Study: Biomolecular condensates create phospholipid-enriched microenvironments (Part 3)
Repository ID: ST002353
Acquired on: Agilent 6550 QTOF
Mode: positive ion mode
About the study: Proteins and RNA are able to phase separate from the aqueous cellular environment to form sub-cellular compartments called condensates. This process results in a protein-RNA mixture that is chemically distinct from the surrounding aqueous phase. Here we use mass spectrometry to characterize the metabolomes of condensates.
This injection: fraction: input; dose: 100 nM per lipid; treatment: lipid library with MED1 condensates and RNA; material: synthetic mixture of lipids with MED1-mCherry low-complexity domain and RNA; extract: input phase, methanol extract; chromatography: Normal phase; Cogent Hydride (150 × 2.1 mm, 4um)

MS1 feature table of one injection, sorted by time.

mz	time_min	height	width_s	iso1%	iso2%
187.091	27.65	2.3e4	6	-	-
163.070	27.65	2.3e4	6	-	-
347.178	27.65	2.1e4	6	-	-
132.060	27.65	2.0e4	6	-	-
171.133	27.65	1.9e4	6	-	-
269.242	27.65	1.8e4	6	-	-
270.201	27.65	1.6e4	6	-	-
247.200	27.65	1.4e4	6	-	-
185.148	27.65	1.3e4	6	-	-
253.210	27.65	1.3e4	6	-	-
173.083	27.65	1.2e4	6	-	-
211.126	27.65	1.2e4	6	-	-
217.115	27.65	1.1e4	6	-	-
263.231	27.66	4.4e4	6	-	-
346.005	27.66	4.4e4	6	-	-
195.096	27.66	3.3e4	6	-	-
316.078	27.66	3.2e4	6	-	-
137.054	27.66	2.9e4	6	-	-
283.197	27.66	2.6e4	6	-	-
205.153	27.66	2.3e4	6	-	-
420.333	27.66	2.1e4	66	-	-
344.109	27.66	1.8e4	6	-	-
247.125	27.66	1.8e4	6	-	-
175.106	27.66	1.7e4	6	-	-
179.065	27.66	1.6e4	6	-	-
211.092	27.66	1.6e4	6	-	-
210.115	27.66	1.5e4	6	-	-
247.220	27.66	1.5e4	6	-	-
227.123	27.66	1.3e4	6	-	-
198.151	27.66	1.3e4	6	-	-
181.153	27.66	1.3e4	6	-	-
265.208	27.66	1.2e4	6	-	-
177.122	27.66	1.2e4	6	-	-
229.082	27.66	1.2e4	6	-	-
215.123	27.68	3.8e4	6	-	-
141.086	27.68	3.3e4	6	-	-
204.109	27.68	3.1e4	6	-	-
338.228	27.68	2.4e4	6	-	-
322.232	27.68	2.3e4	6	-	-
191.101	27.68	2.0e4	6	-	-
214.085	27.68	1.7e4	6	-	-
259.192	27.68	1.6e4	6	-	-
258.171	27.68	1.4e4	6	-	-
195.169	27.68	1.3e4	6	-	-
179.137	27.68	1.1e4	6	-	-
255.159	27.73	2.3e4	52	-	-
339.226	27.73	9.2e3	11	-	-
351.229	27.75	3.9e4	52	-	-
335.234	27.75	2.3e4	52	-	-
127.076	27.75	1.8e4	52	-	-
275.237	27.75	1.3e4	18	-	-
331.055	27.75	1.2e4	52	-	-
369.240	27.76	3.0e4	52	-	-
138.092	27.76	2.7e4	52	-	-
283.204	27.76	2.5e4	52	-	-
322.239	27.76	2.3e4	52	-	-
167.107	27.76	1.3e4	33	-	-
111.081	27.76	1.0e4	10	-	-
121.064	27.76	9.9e3	27	-	-
210.194	27.78	2.2e4	52	-	-
171.103	27.78	1.8e4	52	-	-
109.102	27.78	1.7e4	52	-	-
358.224	27.78	1.5e4	52	-	-
227.129	27.78	1.4e4	35	-	-
232.156	27.78	1.2e4	20	-	-
279.230	27.78	1.1e4	45	-	-
163.112	27.78	1.1e4	49	-	-
268.229	27.78	1.1e4	33	-	-
267.232	27.78	9.4e3	10	-	-
238.226	27.83	4.5e4	52	-	-
155.071	27.83	3.3e4	52	-	-
356.244	27.83	2.3e4	52	-	-
261.242	27.83	1.7e4	52	-	-
370.259	27.86	3.0e4	52	-	-
299.163	27.86	2.1e4	52	-	-
141.092	27.88	3.8e4	52	-	-
255.233	27.88	2.3e4	52	-	-
347.184	27.88	2.1e4	52	-	-
211.099	27.88	1.7e4	52	-	-
211.133	27.88	1.3e4	52	-	-
143.107	27.88	1.0e4	6	-	-
313.147	27.88	9.6e3	7	-	-
159.104	27.88	9.5e3	7	-	-
279.193	27.91	4.2e4	50	-	-
265.254	27.91	3.2e4	52	-	-
219.105	27.91	1.9e4	17	-	-
123.045	27.91	1.8e4	52	-	-
179.107	27.91	1.3e4	52	-	-
340.216	27.91	1.3e4	52	-	-
283.266	27.91	1.3e4	18	-	-
99.045	27.91	1.1e4	28	-	-
352.234	27.91	1.1e4	15	-	-
233.155	27.91	1.1e4	16	-	-
281.249	27.91	1.0e4	10	-	-
267.125	27.93	4.1e4	52	-	-
323.186	27.93	2.5e4	52	-	-
259.199	27.93	1.8e4	52	-	-
179.072	27.93	1.7e4	52	-	-
279.269	27.93	1.6e4	52	-	-
266.184	27.93	1.3e4	49	-	-
201.089	27.93	1.3e4	52	-	-
275.165	27.93	1.2e4	51	-	-
210.122	27.95	1.8e4	52	-	-
247.227	27.95	1.5e4	52	-	-
211.170	27.95	1.2e4	52	-	-
233.116	27.95	8.8e3	12	-	-
346.011	27.98	4.4e4	52	-	-
270.207	27.98	1.7e4	52	-	-
280.164	27.98	1.5e4	52	-	-
228.233	27.98	1.1e4	27	-	-
269.209	27.98	9.9e3	15	-	-
292.199	28.00	1.3e4	52	-	-
177.057	28.00	9.6e3	23	-	-
209.147	28.01	4.9e4	10	-	-
263.231	28.01	4.5e4	10	-	-
279.187	28.01	4.2e4	10	-	-
249.179	28.01	3.8e4	10	-	-
265.247	28.01	3.2e4	10	-	-
107.044	28.01	3.2e4	10	-	-
261.103	28.01	3.0e4	10	-	-
224.123	28.01	2.9e4	10	-	-
137.054	28.01	2.7e4	10	-	-
138.086	28.01	2.5e4	10	-	-
323.180	28.01	2.5e4	10	-	-
163.069	28.01	2.3e4	10	-	-
205.153	28.01	2.3e4	10	-	-
255.227	28.01	2.1e4	10	-	-
191.100	28.01	2.1e4	10	-	-
205.081	28.01	2.0e4	10	-	-
347.178	28.01	2.0e4	10	-	-
341.192	28.01	1.9e4	10	-	-
219.097	28.01	1.9e4	10	-	-
199.163	28.01	1.8e4	10	-	-
46.060	28.01	1.8e4	10	-	-
171.096	28.01	1.8e4	10	-	-
207.168	28.01	1.8e4	10	-	-
259.193	28.01	1.7e4	10	-	-
214.085	28.01	1.5e4	10	-	-
287.230	28.01	1.4e4	10	-	-
358.218	28.01	1.4e4	10	-	-
227.123	28.01	1.3e4	10	-	-
239.193	28.01	1.3e4	10	-	-
261.216	28.01	1.3e4	10	-	-
258.171	28.01	1.3e4	10	-	-
179.100	28.01	1.3e4	10	-	-
275.159	28.01	1.2e4	10	-	-
253.210	28.01	1.2e4	10	-	-
181.117	28.01	1.2e4	10	-	-
449.289	28.01	1.1e4	83	-	-
254.141	28.01	1.1e4	10	-	-
165.049	28.05	4.5e4	10	-	-
149.054	28.05	4.3e4	10	-	-
267.153	28.05	4.0e4	10	-	-
267.118	28.05	3.8e4	10	-	-
204.109	28.05	3.1e4	10	-	-
296.210	28.05	3.0e4	10	-	-
370.253	28.05	3.0e4	10	-	-
338.228	28.05	2.3e4	10	-	-
335.228	28.05	2.2e4	10	-	-
342.221	28.05	2.1e4	10	-	-
197.076	28.05	1.9e4	10	-	-
356.238	28.05	1.8e4	10	-	-
344.109	28.05	1.8e4	10	-	-
127.070	28.05	1.8e4	10	-	-
195.132	28.05	1.7e4	10	-	-
153.085	28.05	1.6e4	10	-	-
155.101	28.05	1.5e4	10	-	-
211.092	28.05	1.5e4	10	-	-
123.039	28.05	1.4e4	10	-	-
123.075	28.05	1.3e4	10	-	-
253.172	28.05	1.3e4	10	-	-
167.101	28.05	1.3e4	10	-	-
281.169	28.05	1.2e4	10	-	-
275.231	28.05	1.2e4	10	-	-
177.121	28.05	1.2e4	10	-	-
331.049	28.05	1.2e4	10	-	-
331.102	28.06	2.3e4	52	-	-
254.148	28.06	1.2e4	52	-	-
165.085	28.08	4.8e4	10	-	-
115.034	28.08	4.8e4	10	-	-
141.085	28.08	3.7e4	10	-	-
155.065	28.08	3.0e4	10	-	-
285.164	28.08	2.7e4	10	-	-
282.273	28.08	2.4e4	10	-	-
299.156	28.08	1.9e4	10	-	-
171.133	28.08	1.8e4	10	-	-
270.200	28.08	1.5e4	10	-	-
345.064	28.08	1.4e4	10	-	-
185.148	28.08	1.4e4	10	-	-
280.158	28.08	1.4e4	10	-	-
265.208	28.08	1.3e4	10	-	-
102.086	28.08	1.3e4	10	-	-
240.160	28.08	1.2e4	10	-	-
198.151	28.08	1.2e4	10	-	-
173.083	28.08	1.2e4	10	-	-
211.126	28.08	1.1e4	10	-	-
236.098	28.09	1.6e4	52	-	-
333.168	28.11	1.8e4	52	-	-
217.122	28.11	1.1e4	52	-	-
281.250	28.11	1.0e4	8	-	-
227.160	28.14	2.8e4	52	-	-
313.194	28.14	2.8e4	52	-	-
338.234	28.14	2.5e4	52	-	-
219.104	28.14	1.8e4	6	-	-
195.139	28.14	1.8e4	52	-	-
265.215	28.14	1.3e4	52	-	-
251.129	28.14	1.2e4	52	-	-
143.107	28.14	1.2e4	9	-	-
213.186	28.16	2.1e4	52	-	-
233.191	28.16	1.5e4	52	-	-
267.232	28.16	1.1e4	19	-	-
195.103	28.18	3.6e4	52	-	-
261.110	28.18	3.0e4	52	-	-
181.160	28.18	1.2e4	42	-	-
275.250	28.18	1.2e4	21	-	-
95.086	28.19	2.1e4	52	-	-
253.178	28.19	1.4e4	52	-	-
273.221	28.19	1.4e4	52	-	-
179.144	28.19	1.2e4	52	-	-
269.175	28.23	4.0e4	52	-	-
249.222	28.23	3.7e4	52	-	-
306.131	28.23	2.5e4	52	-	-
282.280	28.23	2.4e4	52	-	-
205.087	28.23	2.3e4	52	-	-
187.097	28.23	2.2e4	52	-	-
247.131	28.23	1.9e4	52	-	-
201.113	28.23	1.4e4	52	-	-
275.257	28.23	1.2e4	30	-	-
339.225	28.23	9.6e3	20	-	-
214.092	28.24	1.8e4	52	-	-
242.176	28.24	1.4e4	52	-	-
233.155	28.24	1.0e4	13	-	-
269.208	28.24	1.0e4	13	-	-
174.077	28.28	4.3e4	52	-	-
289.250	28.28	1.6e4	52	-	-
261.222	28.28	1.4e4	52	-	-
199.170	28.33	1.9e4	52	-	-
219.105	28.33	1.8e4	16	-	-
175.112	28.33	1.8e4	52	-	-
177.089	28.34	3.4e4	52	-	-
285.171	28.34	2.9e4	52	-	-
46.065	28.34	1.8e4	52	-	-
207.175	28.34	1.8e4	52	-	-
239.199	28.34	1.6e4	52	-	-
287.237	28.34	1.6e4	52	-	-
282.245	28.34	1.5e4	52	-	-
195.175	28.34	1.4e4	52	-	-
229.180	28.34	1.1e4	14	-	-
165.056	28.36	4.8e4	52	-	-
107.050	28.36	3.3e4	52	-	-
163.040	28.36	3.2e4	52	-	-
342.227	28.38	2.3e4	52	-	-
269.248	28.38	1.9e4	52	-	-
193.123	28.38	1.7e4	52	-	-
123.081	28.38	1.3e4	52	-	-
253.216	28.38	1.3e4	52	-	-
232.156	28.38	1.2e4	28	-	-
122.097	28.38	1.1e4	17	-	-
249.186	28.39	3.9e4	52	-	-
341.198	28.39	2.3e4	52	-	-
310.126	28.39	2.1e4	52	-	-
171.139	28.39	2.0e4	52	-	-
303.201	28.39	2.0e4	52	-	-
185.155	28.39	1.5e4	52	-	-
240.168	28.39	1.3e4	52	-	-
177.128	28.39	1.3e4	52	-	-
261.186	28.39	1.0e4	27	-	-
199.097	28.39	1.0e4	4	-	-
177.057	28.39	9.0e3	11	-	-
219.174	28.41	3.2e4	52	-	-
328.213	28.41	3.0e4	52	-	-
239.128	28.41	2.5e4	47	-	-
181.051	28.41	2.3e4	52	-	-
247.206	28.41	1.4e4	52	-	-
198.158	28.41	1.4e4	52	-	-
283.266	28.41	1.3e4	30	-	-
281.176	28.41	1.3e4	52	-	-
270.176	28.41	1.3e4	52	-	-
109.066	28.41	1.2e4	28	-	-
275.237	28.41	1.2e4	30	-	-
314.097	28.41	1.1e4	44	-	-
281.211	28.41	9.9e3	11	-	-
149.061	28.43	4.5e4	52	-	-
227.202	28.43	2.5e4	52	-	-
291.267	28.43	2.5e4	52	-	-
121.064	28.43	1.1e4	19	-	-
323.136	28.44	3.5e4	52	-	-
204.116	28.44	3.4e4	52	-	-
137.061	28.44	2.8e4	52	-	-
241.217	28.44	2.3e4	52	-	-
183.102	28.44	2.3e4	52	-	-
187.073	28.44	1.9e4	52	-	-
213.113	28.44	1.7e4	52	-	-
173.089	28.44	1.2e4	52	-	-
167.108	28.44	1.2e4	14	-	-
267.232	28.44	1.1e4	14	-	-
267.195	28.48	2.0e4	52	-	-
253.247	28.48	1.0e4	14	-	-
267.160	28.49	4.2e4	52	-	-
132.067	28.49	2.3e4	52	-	-
143.081	28.49	1.3e4	50	-	-
228.233	28.49	1.1e4	11	-	-
215.129	28.51	4.5e4	52	-	-
203.141	28.51	2.6e4	52	-	-
213.149	28.51	2.4e4	52	-	-
191.107	28.51	2.2e4	52	-	-
181.123	28.51	1.5e4	52	-	-
189.089	28.54	2.8e4	52	-	-
197.082	28.54	2.0e4	52	-	-
256.192	28.54	1.5e4	52	-	-
143.107	28.54	1.2e4	14	-	-
219.104	28.64	1.9e4	17	-	-
190.108	28.64	9.8e3	8	-	-
133.051	28.66	1.0e4	16	-	-
191.143	28.66	1.0e4	9	-	-
233.116	28.69	9.8e3	6	-	-
279.230	28.72	1.0e4	14	-	-
283.267	28.76	1.2e4	15	-	-
177.057	28.84	1.1e4	16	-	-
269.209	28.86	9.6e3	13	-	-
